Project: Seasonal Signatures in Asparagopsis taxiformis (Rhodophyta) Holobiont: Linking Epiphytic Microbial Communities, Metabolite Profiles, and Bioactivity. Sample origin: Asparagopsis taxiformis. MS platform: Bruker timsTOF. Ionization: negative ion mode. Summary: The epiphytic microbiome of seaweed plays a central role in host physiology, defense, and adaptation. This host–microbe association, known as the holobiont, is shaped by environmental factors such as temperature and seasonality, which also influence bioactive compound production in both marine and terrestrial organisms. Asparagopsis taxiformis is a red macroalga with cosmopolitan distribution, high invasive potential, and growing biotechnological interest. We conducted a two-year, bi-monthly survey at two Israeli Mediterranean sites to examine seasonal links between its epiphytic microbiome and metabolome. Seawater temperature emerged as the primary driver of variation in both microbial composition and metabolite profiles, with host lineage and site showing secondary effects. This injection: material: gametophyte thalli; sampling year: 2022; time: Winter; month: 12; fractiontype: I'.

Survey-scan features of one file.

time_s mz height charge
212 141.0171 6.0e3 -
240 288.8875 3.9e3 -
255 394.8514 4.6e3 -
256 222.9152 6.0e3 -
258 420.1878 2.9e3 -
261 569.2654 5.8e3 -
262 531.2555 7.8e3 -
262 579.2417 6.7e3 1
262 487.3060 3.7e3 1
262 514.3265 3.4e3 -
263 451.3291 2.4e4 1
263 533.2539 7.7e3 1
271 194.9062 3.4e3 -
282 644.3398 3.8e3 1
283 564.4138 1.1e4 1
286 416.6813 2.9e3 -
287 242.1765 6.4e3 -
287 414.6836 4.5e3 -
319 239.0780 2.0e4 1
322 448.6447 5.8e3 -
322 450.6424 4.1e3 -
322 446.6467 3.5e3 -
323 221.0675 3.9e3 -
323 261.0600 3.3e3 -
325 440.1820 7.4e3 1
325 480.1742 2.9e3 -
326 418.2000 1.2e5 1
327 157.1237 5.0e3 -
329 293.1764 1.3e5 1
329 236.1058 4.1e4 1
329 221.1548 2.5e4 -
329 220.1472 1.2e4 -
329 315.1584 7.6e3 -
329 355.1506 3.9e3 -
329 461.1154 3.0e3 -
330 208.0783 4.4e3 -
334 536.5849 4.5e3 -
334 333.2081 3.0e3 -
337 540.5808 2.1e4 -
337 542.5787 1.4e4 -
337 544.5769 3.8e3 -
338 538.5829 1.5e4 -
338 240.8333 1.4e4 -
338 498.5883 3.2e3 -
339 492.5945 4.0e4 1
339 490.5964 2.0e4 -
339 496.5903 1.9e4 -
339 242.8311 7.1e3 -
339 238.8352 7.0e3 -
339 488.5991 3.7e3 -
350 581.3254 3.0e3 -
354 100.9858 5.3e3 -
356 144.9756 3.5e3 -
360 248.0809 2.9e3 -
362 328.8802 4.9e3 -
365 171.1393 5.2e3 -
367 312.9147 5.9e3 -
368 206.9503 1.0e4 -
368 209.1550 4.9e3 -
370 162.9604 3.6e3 -
372 400.8686 1.1e4 -
373 572.5036 9.1e3 -
373 570.5053 7.7e3 -
373 574.5015 6.6e3 -
373 318.7439 4.6e3 -
373 320.7419 3.9e3 -
373 310.8781 3.4e3 -
373 568.5075 3.1e3 -
374 206.1552 5.4e3 -
374 440.8610 4.5e3 -
377 235.1218 3.1e4 1
377 221.1550 1.8e4 1
377 116.9286 1.7e4 -
377 228.9322 1.5e4 -
377 292.1921 1.2e4 1
377 352.2134 3.5e3 -
379 188.9396 2.6e4 -
379 259.1920 1.5e4 1
381 244.9063 3.0e3 -
383 334.8968 1.4e4 -
383 506.8331 3.0e3 -
384 204.9136 3.5e3 -
385 350.8710 3.5e3 -
386 294.9043 1.1e4 -
386 122.9677 8.5e3 -
388 250.0878 3.5e3 -
390 277.1847 1.4e4 1
392 140.9783 3.8e3 -
395 549.2363 3.0e3 -
397 527.2538 1.7e4 1
398 265.1089 2.1e4 1
398 771.3394 2.0e4 1
398 145.0507 1.3e4 -
398 371.0731 6.0e3 -
398 431.1712 4.7e3 -
400 445.1873 6.8e4 1
400 265.1483 2.1e4 -
400 297.1536 1.0e4 1
400 425.1582 9.4e3 -
400 385.1662 5.4e3 1
400 115.0402 5.2e3 -
400 367.2161 5.1e3 -
400 421.1430 4.7e3 -
401 334.2060 5.4e3 -
403 337.2060 4.3e3 -
404 263.1332 9.3e3 2
405 553.2693 1.5e4 1
405 291.2005 9.9e3 -
405 575.2513 3.2e3 -
407 529.2581 1.4e4 1
408 269.1333 6.1e4 2
408 561.2546 1.0e4 1
408 539.2726 7.7e3 1
408 601.2477 3.8e3 -
410 276.1410 5.2e3 2
411 594.9643 5.8e3 -
413 270.1410 1.1e5 2
413 311.1691 3.1e4 1
413 563.2703 1.9e4 1
413 541.2878 1.4e4 1
413 271.1406 1.3e4 2
413 603.2623 6.0e3 1
413 669.2343 4.0e3 -
416 351.2217 1.3e4 1
417 309.1746 6.9e3 -
419 305.2161 5.2e3 -
421 705.2134 4.6e3 -
422 481.2579 6.7e4 1
422 503.2402 5.9e3 -
422 659.2703 4.1e3 -
424 555.2854 6.5e5 1
424 277.1490 1.6e5 2
424 577.2677 4.5e4 1
424 599.2493 2.0e4 1
424 278.1488 2.0e4 2
424 705.2939 9.7e3 -
424 199.1707 9.5e3 -
424 639.2421 9.2e3 1
424 637.2889 6.5e3 1
424 707.2925 4.1e3 -
426 287.2233 2.1e4 1
426 353.2010 4.3e3 -
426 719.3103 3.8e3 -
427 271.2285 6.7e3 -
427 297.2442 3.6e3 -
428 325.1849 2.8e4 1
428 312.2552 7.9e3 -
430 483.2735 8.3e4 1
430 284.1570 5.3e4 2
430 505.2555 1.0e4 -
430 285.1566 6.8e3 2
430 569.3199 6.0e3 1
430 527.2370 4.9e3 -
430 567.2299 3.1e3 -
431 362.2377 9.3e3 -
431 591.3016 4.7e3 1
431 581.3014 4.0e3 -
432 293.1780 8.8e3 -
432 605.3550 5.1e3 -
434 531.3184 9.1e3 1
434 228.9323 8.7e3 -
435 326.2707 5.1e3 -
436 509.2891 6.3e3 -
438 249.1867 3.9e3 -
438 295.2286 3.2e3 -
439 188.9396 1.8e4 -
439 294.9043 6.1e3 -
440 206.9504 6.2e3 -
441 299.2596 3.7e3 -
442 243.1971 5.3e3 -
443 339.2006 2.1e4 1
443 713.3978 9.0e3 1
443 675.3576 5.7e3 -
443 654.3801 5.0e3 -
445 225.1866 6.1e3 -
446 653.3021 5.1e3 -
449 337.2064 4.6e3 -
451 653.3767 1.3e4 -
451 313.2389 3.6e3 -
452 213.1862 4.0e3 -
453 583.3167 1.2e4 1
454 719.3696 1.2e4 1
455 645.3418 2.9e3 -
456 452.2783 4.6e3 -
457 473.2835 1.3e4 1
459 369.3015 6.3e3 -
459 377.2466 3.3e3 -
460 297.2443 7.4e3 1
461 459.3118 3.3e3 -
463 251.2020 4.5e3 -
466 623.4173 1.4e4 1
466 478.2944 3.0e3 -
467 299.2024 1.3e4 1
469 263.1658 3.1e3 -
470 299.2597 7.3e3 -
472 233.1552 4.0e3 -
473 239.2020 1.1e4 -
476 887.4826 2.9e3 1
477 255.2334 4.5e4 1
480 301.2177 3.9e4 1
480 551.3443 4.2e3 -
481 227.2020 1.9e5 1
484 253.2178 8.7e3 -
487 491.3233 6.0e3 -
487 277.2176 4.4e3 -
488 250.1449 3.7e3 -
488 871.4887 3.6e3 1
489 449.2223 3.3e3 -
492 666.0603 5.8e3 -
492 883.5572 5.3e3 1
498 205.1600 1.9e5 1
498 471.3487 3.4e3 -
499 271.2284 1.2e4 -
501 253.2178 1.6e5 1
506 281.2492 1.1e4 1
508 303.2335 3.0e4 1
510 241.2177 1.2e5 1
511 429.2478 3.1e3 -
514 279.2336 3.4e4 1
514 353.3067 2.2e4 1
514 665.3946 5.3e3 -
516 833.5426 3.1e3 -
520 484.3064 8.7e3 -
522 306.1999 1.1e4 -
522 477.3053 4.4e3 -
523 855.4939 8.1e3 1
523 465.3051 7.0e3 -
524 783.5262 5.3e3 1
524 781.4671 3.8e3 1
525 305.1980 4.4e4 -
525 549.3832 3.1e3 -
526 352.3225 1.9e4 1
526 412.3434 1.2e4 -
526 334.3117 4.3e3 -
526 307.1961 3.9e3 -
528 351.2912 1.0e4 1
528 534.3028 6.7e3 -
529 267.2334 3.3e4 1
529 341.2698 2.9e3 -
531 479.3200 4.2e3 -
531 350.3073 3.8e3 -
531 428.3381 3.3e3 -
533 305.2493 6.8e3 -
536 785.4515 1.4e4 1
536 467.2322 3.5e3 1
537 590.4466 4.4e3 -
539 255.2334 2.0e6 1
539 585.5289 2.6e4 1
539 549.3834 7.8e3 -
539 667.4109 6.9e3 -
539 323.2209 6.5e3 -
539 561.4386 5.5e3 -
539 295.2262 4.4e3 -
539 729.6264 3.7e3 1
540 284.2601 8.9e3 1
540 761.4510 4.8e3 1
541 329.2887 6.5e4 -
541 690.2841 2.3e4 1
541 493.3360 1.0e4 -
541 331.2886 3.6e3 -
543 672.2941 4.0e3 -
544 355.3223 7.6e4 1
544 658.2787 6.3e3 1
544 811.4666 4.8e3 1
546 588.4303 4.0e3 -
547 443.2425 3.0e4 1
547 330.2913 1.8e4 -
547 303.2335 1.1e4 1
547 651.4482 8.1e3 1
547 637.4324 4.2e3 -
549 407.2658 8.1e4 1
549 563.3991 1.1e4 1
549 676.2724 8.9e3 1
550 787.4675 6.5e3 1
550 604.4624 6.4e3 -
552 281.2490 4.1e5 1
552 611.5443 7.4e3 1
552 869.5093 5.6e3 1
553 737.4519 1.6e5 1
553 295.2647 1.6e4 1
553 476.2759 4.5e3 1
553 783.4816 3.5e3 -
555 680.3181 9.4e3 -
555 461.3636 4.8e3 -
557 763.4674 4.9e4 1
557 695.3123 1.5e4 -
557 516.2886 9.2e3 -
557 496.2823 4.3e3 -
558 686.3091 1.2e5 1
558 700.3245 6.1e4 1
558 813.4826 1.1e4 1
560 577.4149 8.8e3 1
560 640.3032 5.4e3 -
560 845.3918 4.8e3 -
560 843.3925 4.5e3 -
562 789.4829 2.9e4 1
562 467.2870 2.2e4 1
562 589.4150 7.7e3 1
562 666.3029 5.6e3 1
563 307.2649 8.0e3 -
563 997.4218 5.3e3 1
565 839.4985 3.3e5 1
565 751.4670 1.3e4 1
568 269.2491 9.8e4 1
568 777.4833 5.8e3 -
570 453.2713 2.4e4 1
570 815.4982 5.1e3 -
571 591.4302 2.2e4 1
571 1001.3715 5.8e3 1
571 691.4558 5.0e3 -
573 282.2809 3.7e3 -
575 765.4828 1.9e6 1
575 658.2781 3.5e4 1
575 242.1768 3.1e4 1
576 672.2939 1.2e4 1
578 791.4989 2.5e5 1
578 841.5134 2.6e4 1
580 157.1236 1.8e4 -
580 720.2956 5.8e3 -
580 600.4674 4.4e3 -
582 561.4204 7.0e3 -
584 295.2649 1.2e5 1
584 134.8948 4.7e3 -
584 651.4968 4.1e3 -
585 867.5298 5.1e3 -
585 605.4463 3.7e3 -
587 779.4990 2.7e4 1
587 815.5891 4.0e3 1
589 369.3015 1.1e4 -
591 575.4357 1.4e4 -
591 783.5274 8.4e3 1
593 339.3274 1.3e5 1
593 669.6223 3.0e3 -
594 658.2781 4.9e4 1
594 312.2915 3.2e4 1
594 672.2940 1.9e4 1
594 676.2797 1.2e4 1
594 476.2763 1.1e4 1
594 680.3188 7.1e3 1
594 405.0376 6.0e3 -
594 612.2735 3.9e3 -
594 488.2583 3.8e3 -
594 536.2956 3.2e3 -
596 686.3094 4.5e5 1
596 700.3249 1.5e5 1
596 516.2890 2.6e4 1
596 640.3041 1.9e4 1
596 613.5605 1.7e4 1
596 391.0216 1.1e4 -
596 496.2826 9.4e3 1
596 556.3017 7.9e3 1
596 666.3031 7.4e3 1
596 332.2976 6.4e3 1
596 693.4724 4.7e3 -
596 305.0039 3.6e3 -
596 345.0161 3.1e3 -
598 283.2646 6.9e5 1
598 793.5144 3.6e5 1
600 819.5306 1.6e4 1
600 365.3431 1.0e4 1
601 383.3534 1.1e4 -
601 741.5163 1.1e4 1
601 769.5033 7.7e3 1
603 719.4880 2.5e4 1
605 309.2805 9.5e3 1
607 381.3742 1.7e4 1
607 745.5029 6.5e3 1
607 405.2866 5.6e3 -
607 878.4705 3.1e3 -
609 949.6111 1.2e4 1
609 935.5950 1.0e4 1
609 767.5315 4.0e3 1
609 889.5888 3.9e3 1
609 925.5662 3.3e3 1
613 451.2937 1.1e4 1
613 459.3270 7.1e3 -
613 538.4482 3.5e3 -
614 720.2953 1.0e4 1
614 328.2860 4.6e3 -
616 377.2953 6.6e3 -
616 441.2631 3.5e3 1
620 311.2962 9.9e3 -
620 216.8333 9.0e3 -
622 389.3097 1.3e5 1
622 375.2941 9.1e4 1
622 851.4906 8.1e3 1
622 900.4964 2.9e3 -
624 367.3586 6.0e4 1
624 821.5458 2.7e4 1
624 459.3274 1.2e4 1
624 218.8312 5.2e3 -
624 897.4953 4.9e3 1
624 889.4645 4.3e3 1
624 887.4661 3.6e3 1
627 330.2914 2.2e4 -
627 607.4224 7.0e3 -
627 809.5424 7.0e3 1
627 621.4379 5.8e3 -
627 331.2878 5.8e3 -
627 365.2655 3.4e3 -
